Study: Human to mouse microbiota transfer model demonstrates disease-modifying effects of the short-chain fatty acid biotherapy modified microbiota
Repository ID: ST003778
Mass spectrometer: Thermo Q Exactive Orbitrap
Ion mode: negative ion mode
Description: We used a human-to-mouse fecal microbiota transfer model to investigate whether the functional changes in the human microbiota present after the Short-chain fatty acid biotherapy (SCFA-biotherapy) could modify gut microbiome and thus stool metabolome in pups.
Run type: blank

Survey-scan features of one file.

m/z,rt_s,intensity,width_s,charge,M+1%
90.9712,655,6.3e5,122,-,-
94.9804,657,2.0e6,24,-,-
503.8230,662,2.2e5,45,-,-
100.9882,667,2.1e5,14,-,-
220.1466,675,1.8e5,25,-,-
101.9806,681,3.9e5,7,-,-
154.0573,681,3.1e5,18,-,-
145.9705,683,2.8e5,19,-,-
146.9657,687,3.3e6,16,-,-
94.9804,687,2.1e6,29,-,-
101.9807,687,4.0e5,15,-,-
96.9880,688,2.3e5,28,-,-
216.1132,695,2.2e6,18,-,-
238.0953,696,8.8e5,18,-,-
215.1097,696,2.4e5,14,-,-
523.8202,696,2.1e5,10,-,-
100.9880,697,2.8e5,18,-,-
278.0879,697,1.8e5,17,-,-
90.9712,704,6.3e5,25,-,-
96.9879,704,2.9e5,6,-,-
537.8302,708,1.8e5,25,-,-
453.8492,709,3.1e5,8,-,-
348.3869,710,2.7e5,18,-,-
94.9804,712,2.0e6,10,-,-
336.8930,712,1.9e5,11,-,-
771.7397,713,3.3e5,66,-,-
250.0363,714,2.0e5,21,-,-
632.7932,718,3.5e5,87,-,-
96.9880,718,3.4e5,14,-,-
130.0983,718,3.3e5,40,-,-
368.3830,720,1.9e5,31,-,-
802.7383,720,3.5e5,6,-,-
462.8683,721,2.2e5,66,-,-
718.7595,722,6.8e5,129,-,-
96.9879,722,4.3e5,6,-,-
95.9800,722,2.0e5,19,-,-
526.8291,723,2.2e5,13,-,-
367.8813,724,1.6e6,183,-,-
789.4024,725,1.9e5,7,-,-
94.9804,727,2.1e6,9,-,-
559.8133,727,4.5e5,73,-,-
877.7036,727,2.3e5,35,-,-
313.9174,729,2.0e5,14,-,-
556.8046,729,1.9e5,49,-,-
389.8750,731,3.7e5,24,-,-
791.7387,731,2.9e5,38,-,-
94.9804,732,2.1e6,5,-,-
612.7957,733,1.4e6,184,-,-
206.0465,733,2.0e5,109,-,-
335.8992,734,3.0e5,30,-,-
788.7310,734,1.8e5,8,-,-
378.8858,735,5.1e5,103,-,-
601.8025,735,2.5e5,54,-,-
590.8123,737,2.7e5,41,-,-
207.9532,737,2.4e5,85,-,-
140.9780,738,4.4e6,123,-,-
100.9880,738,3.7e5,36,-,-
100.9962,738,2.5e5,32,-,-
824.7240,739,1.1e6,183,-,-
250.9395,739,3.6e5,75,-,-
760.7477,739,2.0e5,23,-,-
96.9880,740,5.0e5,23,-,-
356.9036,740,4.9e5,66,-,-
246.9421,740,3.1e5,79,-,-
100.9923,742,2.6e5,23,-,-
825.7240,742,2.1e5,15,-,-
168.9728,743,2.1e5,35,-,-
526.8339,743,2.1e5,42,-,-
122.0853,744,1.4e6,18,-,-
484.8498,744,6.4e5,124,-,-
124.0014,744,4.4e5,94,-,-
336.8974,744,2.2e5,53,-,-
613.7978,744,2.1e5,13,-,-
185.9712,745,3.1e5,90,-,-
314.8998,745,2.5e5,22,-,-
821.7130,745,1.9e5,12,-,-
546.8223,747,4.9e5,217,-,-
228.9557,747,4.4e5,90,-,-
190.9435,747,2.2e5,66,-,-
352.8618,747,1.8e5,47,-,-
665.7773,748,4.5e5,106,-,-
229.9349,748,3.2e5,72,-,-
844.7215,748,2.9e5,81,-,-
96.9880,749,4.3e5,9,-,-
101.9888,749,3.3e5,44,-,-
877.7041,749,2.0e5,15,-,-
146.9795,750,2.1e5,94,-,-
440.8597,751,1.6e6,183,-,-
685.7751,751,3.8e5,42,-,-
825.7248,751,1.8e5,35,-,-
167.9606,752,2.4e5,45,-,-
897.7019,752,2.0e5,68,-,-
188.9391,753,1.4e7,103,-,-
401.8702,753,3.5e5,142,-,-
654.7850,753,3.1e5,75,-,-
127.8971,753,2.1e5,131,-,-
94.9804,754,2.2e6,14,-,-
347.8854,754,2.1e6,182,-,-
272.9214,754,1.3e6,93,-,-
1036.6477,754,2.6e5,61,-,-
523.8189,754,1.9e5,10,-,-
228.9315,755,1.1e7,97,-,-
184.9677,755,9.7e6,125,-,-
100.9744,756,2.8e5,14,-,-
431.8676,756,2.1e5,7,-,-
294.9032,756,5.7e6,103,-,-
102.9897,756,2.7e5,116,-,-
268.9241,757,1.3e6,86,-,-
506.8313,757,1.2e6,236,-,-
186.9720,757,2.3e5,55,-,-
101.9888,758,3.7e5,54,-,-
144.9752,759,1.0e7,172,1,3
696.7747,759,2.2e5,21,-,-
526.8329,759,2.1e5,26,-,-
120.0697,760,9.9e5,15,-,-
145.9834,760,8.5e5,95,-,-
100.9854,761,2.3e7,163,-,-
122.9674,761,1.1e7,113,-,-
206.9496,761,6.8e6,102,-,-
334.8958,761,5.7e6,107,-,-
96.9880,761,4.5e5,20,-,-
579.8112,761,4.1e5,102,-,-
166.9571,762,8.0e6,113,-,-
162.9599,762,8.0e6,96,-,-
400.8673,762,5.5e6,184,-,-
246.9295,763,3.1e5,13,-,-
180.9260,764,3.6e5,75,-,-
230.9358,764,2.2e5,52,-,-
244.9054,764,1.9e5,72,-,-
908.7005,765,2.9e5,31,-,-
189.9425,767,4.3e5,78,-,-
877.7051,767,1.9e5,25,-,-
312.9141,768,2.6e6,100,-,-
738.7564,768,3.6e5,28,-,-
1014.6652,768,2.9e5,89,-,-
123.9019,768,1.2e6,509,-,-
180.9579,768,3.1e5,72,-,-
295.9067,768,2.8e5,81,-,-
190.9548,768,2.0e5,32,-,-
100.9967,768,1.9e5,30,-,-
163.9633,768,1.8e5,50,-,-
94.9804,769,2.2e6,16,-,-
125.8997,769,7.6e5,580,-,-
401.3690,769,2.8e5,12,-,-
440.8862,769,2.8e5,62,-,-
368.3828,769,2.2e5,18,-,-
537.8308,769,2.0e5,13,-,-
100.9880,770,4.1e5,28,-,-
683.4365,770,2.0e5,38,-,-
662.7680,775,1.8e5,10,-,-
262.9071,777,4.1e5,200,-,-
431.8670,777,2.0e5,24,-,-
930.6881,778,6.7e5,139,-,-
246.8975,778,2.2e5,16,-,-
613.7981,779,1.8e5,46,-,-
222.9147,780,9.8e5,201,-,-
336.8928,781,2.1e5,12,-,-
190.0936,782,9.5e5,20,-,-
212.0754,782,3.9e5,18,-,-
100.9781,783,2.2e5,16,-,-
100.9924,789,2.1e5,13,-,-
495.8361,789,2.0e5,68,-,-
526.8354,789,2.0e5,17,-,-
100.9881,792,3.5e5,16,-,-
170.0523,792,3.4e5,18,-,-
90.9712,794,8.8e5,90,-,-
96.9880,796,3.0e5,24,-,-
140.9657,797,3.6e5,127,-,-
503.8230,800,2.2e5,58,-,-
156.9429,803,1.3e6,235,-,-
100.9884,803,3.0e5,13,-,-
98.9667,804,2.7e5,108,-,-
576.8030,805,1.8e5,38,-,-
90.9712,807,9.6e5,9,-,-
609.7873,812,2.2e5,30,-,-
523.8192,815,2.1e5,48,-,-
96.9696,817,6.6e5,298,-,-
397.8589,826,4.6e5,64,-,-
165.0191,826,2.3e5,147,-,-
303.9029,827,1.8e5,66,-,-
556.8052,829,2.2e5,41,-,-
450.8416,830,3.9e5,52,-,-
417.8553,833,3.8e5,71,-,-
606.7792,834,2.1e5,46,-,-
311.8914,836,4.3e5,82,-,-
336.8880,837,2.0e5,54,-,-
344.8769,838,5.9e5,73,-,-
356.8842,838,2.1e5,39,2,23
364.8729,839,5.2e5,65,-,-
470.8370,839,1.8e5,64,-,-
258.9090,841,1.9e5,63,-,-
434.8425,846,3.1e5,82,-,-
250.9203,846,1.9e5,55,-,-
288.8858,849,2.7e5,74,-,-
291.8951,850,5.9e5,63,-,-
500.8150,850,3.6e5,77,-,-
394.8503,852,5.7e5,90,-,-
98.9667,855,2.6e5,162,-,-
328.8787,857,5.5e5,188,-,-
361.8648,858,2.0e5,62,-,-
341.8683,871,2.1e5,75,-,-
123.0613,872,1.3e6,20,-,-
301.0532,877,5.1e5,37,1,10
163.0733,878,3.1e5,21,-,-
92.0473,883,2.9e5,7,-,-
92.0474,889,4.6e5,12,-,-
152.0596,891,1.5e6,16,-,-
172.9578,891,3.2e5,110,-,-
174.0415,891,2.0e5,17,-,-
150.0229,895,7.3e5,37,-,-
515.3275,902,3.3e5,124,-,-
416.8413,902,2.3e5,96,-,-
152.0726,904,1.3e6,15,-,-
310.8775,912,3.5e5,64,-,-
350.8698,912,2.9e5,84,-,-
137.0406,916,2.3e6,15,-,-
159.0225,916,2.0e5,19,-,-
410.8242,917,3.1e5,44,-,-
344.8522,918,2.5e5,49,-,-
244.9056,920,3.4e5,60,-,-
432.8153,922,1.8e5,37,-,-
366.8440,923,2.4e5,41,-,-
137.0536,924,1.4e6,14,-,-
204.9130,929,8.1e5,115,-,-
448.7891,930,2.0e5,34,-,-
426.7980,933,2.7e5,39,1,18
326.8513,938,3.4e5,55,-,-
238.8881,939,3.7e5,179,-,-
360.8262,940,2.2e5,44,-,-
260.8800,942,3.5e5,115,-,-
464.7627,942,1.9e5,37,-,-
442.7729,945,2.3e5,47,1,15
382.8177,947,2.2e5,39,-,-
487.3053,957,1.1e6,239,-,-
108.0423,958,1.1e6,16,-,-
342.8250,960,4.3e5,78,-,-
398.7913,961,2.2e5,63,-,-
286.0785,962,4.4e5,105,1,17
90.9712,966,1.8e6,164,-,-
489.3028,967,4.0e5,243,-,-
480.7366,982,2.3e5,107,-,-
247.0306,985,3.6e5,13,-,-
740.4954,985,3.4e5,156,-,-
236.1051,987,1.8e5,10,-,-
116.9508,988,2.4e5,11,-,-
116.9461,988,1.9e5,22,-,-
160.9354,992,1.9e5,69,-,-
96.9696,993,5.0e5,33,-,-
116.9669,993,2.1e5,58,-,-
300.8594,995,2.8e5,46,-,-
636.6843,995,2.3e5,32,-,-
354.8186,995,1.9e5,64,-,-
220.8870,996,3.5e6,76,-,-
254.8611,996,8.6e5,72,-,-
282.8875,996,3.8e5,61,-,-
520.7557,996,2.5e5,53,-,-
715.4711,996,2.0e5,77,-,-
160.9628,996,1.8e5,12,-,-
162.9474,997,1.6e6,68,-,-
200.9030,997,7.2e5,50,-,-
398.8171,997,5.6e5,44,-,-
218.9133,997,2.6e5,53,-,-
714.4758,997,2.1e5,88,-,-
382.8431,997,2.0e5,50,-,-
116.9594,998,2.7e7,71,-,-
260.9054,998,1.9e6,49,-,-
360.7974,998,3.1e5,60,-,-
392.7787,998,1.9e5,13,-,-
118.9575,999,2.2e6,67,-,-
216.9156,999,1.7e6,56,-,-
420.7998,999,3.9e5,62,-,-
400.8156,999,1.9e5,43,-,-
138.9414,1000,1.5e6,94,-,-
374.7727,1000,9.6e5,45,-,-
536.7309,1000,3.1e5,41,-,-
438.7714,1000,2.8e5,38,-,-
242.8948,1000,1.8e5,43,-,-
198.9051,1001,4.8e6,54,-,-
276.8534,1001,7.9e5,69,-,-
278.8516,1001,2.0e5,58,-,-
139.9754,1002,8.0e6,63,-,-
95.9856,1002,5.1e6,65,-,-
292.8274,1002,7.0e5,46,-,-
222.8848,1002,5.9e5,65,-,-
119.0015,1002,3.9e5,45,-,-
414.7653,1002,3.8e5,70,-,-
474.7249,1002,2.7e5,50,-,-
237.8644,1002,2.2e5,38,-,-
512.6842,1002,2.2e5,47,-,-
117.9628,1003,3.6e5,62,-,-
294.8254,1003,2.3e5,38,-,-
100.9645,1003,1.9e5,45,-,-
182.9311,1004,1.6e6,90,-,-
141.9735,1004,5.9e5,61,-,-
262.9030,1004,3.1e5,47,-,-
162.9536,1004,2.8e5,61,-,-
160.9492,1005,2.1e7,72,-,-
236.8609,1005,8.1e6,47,-,-
154.9153,1005,2.3e6,54,-,-
90.9716,1005,1.5e6,6,-,-
336.8182,1005,1.4e6,42,1,5
156.9134,1005,4.0e5,50,-,-
156.9519,1005,3.8e5,103,-,-
376.7711,1005,3.8e5,37,-,-
177.9312,1005,3.4e5,47,-,-
360.8611,1005,3.3e5,37,-,-
392.7753,1005,2.4e5,40,-,-
174.9149,1005,2.2e5,67,-,-
238.8588,1005,1.8e6,46,-,-
298.8615,1005,1.2e6,45,1,6
320.8445,1005,6.4e5,62,-,-
254.8725,1005,4.2e5,37,-,-
97.9837,1005,4.1e5,39,-,-
432.7369,1005,1.9e5,47,-,-
596.6638,1005,1.8e5,51,-,-
156.9392,1006,3.7e5,59,-,-
172.9169,1007,1.9e6,94,-,-
200.9417,1007,1.1e6,107,-,-
430.7389,1007,4.0e5,45,-,-
488.3084,1007,3.7e5,214,-,-
458.7500,1007,2.7e5,88,-,-
436.7732,1008,7.0e5,45,-,-
677.4961,1008,5.6e5,101,1,43
338.8157,1008,4.4e5,44,-,-
496.7108,1008,3.1e5,67,-,-
118.9635,1008,2.8e5,58,-,-
489.2319,1008,2.0e5,74,-,-
358.7989,1009,8.6e5,68,-,-
161.9523,1009,5.6e5,66,-,-
172.9256,1009,3.3e5,49,-,-
558.7078,1010,1.9e5,59,-,-
116.9508,1011,2.5e5,28,-,-
97.9837,1013,3.5e5,16,-,-
116.9741,1013,2.4e5,23,-,-
116.9454,1014,1.9e5,8,-,-
620.7104,1014,1.8e5,50,-,-
713.4732,1016,3.9e5,105,-,-
244.9315,1018,2.3e5,83,-,-
96.9696,1026,4.3e5,17,-,-
97.9837,1030,2.3e5,19,-,-
95.9802,1032,2.3e5,247,-,-
96.9697,1038,4.8e5,65,-,-
442.7730,1048,2.0e5,36,-,-
360.8263,1054,2.0e5,41,-,-
326.8512,1055,2.4e5,33,-,-
426.7980,1058,2.2e5,31,1,14
244.9056,1072,3.0e5,51,-,-
310.8775,1077,2.2e5,44,-,-
344.8525,1078,2.6e5,45,-,-
410.8243,1079,2.5e5,39,-,-
188.9393,1085,3.4e5,55,-,-
172.9578,1086,4.2e5,73,-,-
228.9318,1086,2.8e5,50,-,-
122.9676,1089,3.5e5,267,-,-
206.9499,1090,2.0e5,56,-,-
328.8786,1092,2.9e5,44,-,-
394.8502,1092,1.9e5,44,-,-
96.9697,1103,4.4e5,12,-,-
96.9696,1111,4.0e5,4,-,-
96.9696,1115,3.8e5,4,-,-
224.9063,1121,3.8e5,93,-,-
260.8730,1122,3.2e5,33,-,-
254.8555,1124,1.8e5,26,-,-
96.9600,1127,6.6e6,33,-,-
192.9101,1128,3.1e5,63,-,-
118.9420,1129,1.5e6,43,-,-
158.9345,1130,5.4e5,67,-,-
216.9093,1130,4.5e5,23,-,-
96.9695,1130,3.9e5,7,-,-
98.9558,1130,3.3e5,33,-,-
194.9275,1131,3.0e5,22,-,-
152.9176,1131,6.0e5,41,-,-
136.9400,1131,1.8e5,39,-,-
258.8817,1133,2.6e5,149,-,-
96.9696,1138,4.0e5,11,-,-
487.3058,1170,2.8e5,86,-,-
96.9697,1178,4.5e5,22,-,-
162.9601,1191,2.6e5,158,-,-
96.9697,1193,4.2e5,8,-,-
96.9697,1198,4.3e5,13,-,-
262.9073,1199,3.1e5,396,-,-
394.8504,1202,2.0e5,138,-,-
96.9696,1213,4.2e5,6,-,-
288.8864,1215,2.5e5,170,-,-
328.8791,1218,3.2e5,255,-,-
96.9697,1219,4.1e5,10,-,-
96.9697,1226,4.4e5,6,-,-
255.9008,1238,2.1e5,296,-,-
96.9696,1239,4.0e5,4,-,-
222.9149,1240,6.7e5,490,-,-
96.9697,1246,4.2e5,11,-,-
180.9581,1255,2.1e5,487,-,-
235.9046,1293,2.3e5,326,-,-
322.8617,1296,1.9e5,431,-,-
116.9285,1299,1.8e6,45,-,-
252.8922,1299,2.4e5,401,-,-
244.9038,1300,2.3e5,463,-,-
140.9656,1301,2.9e5,487,-,-
194.9058,1302,7.3e5,52,-,-
232.8960,1304,2.3e5,399,-,-
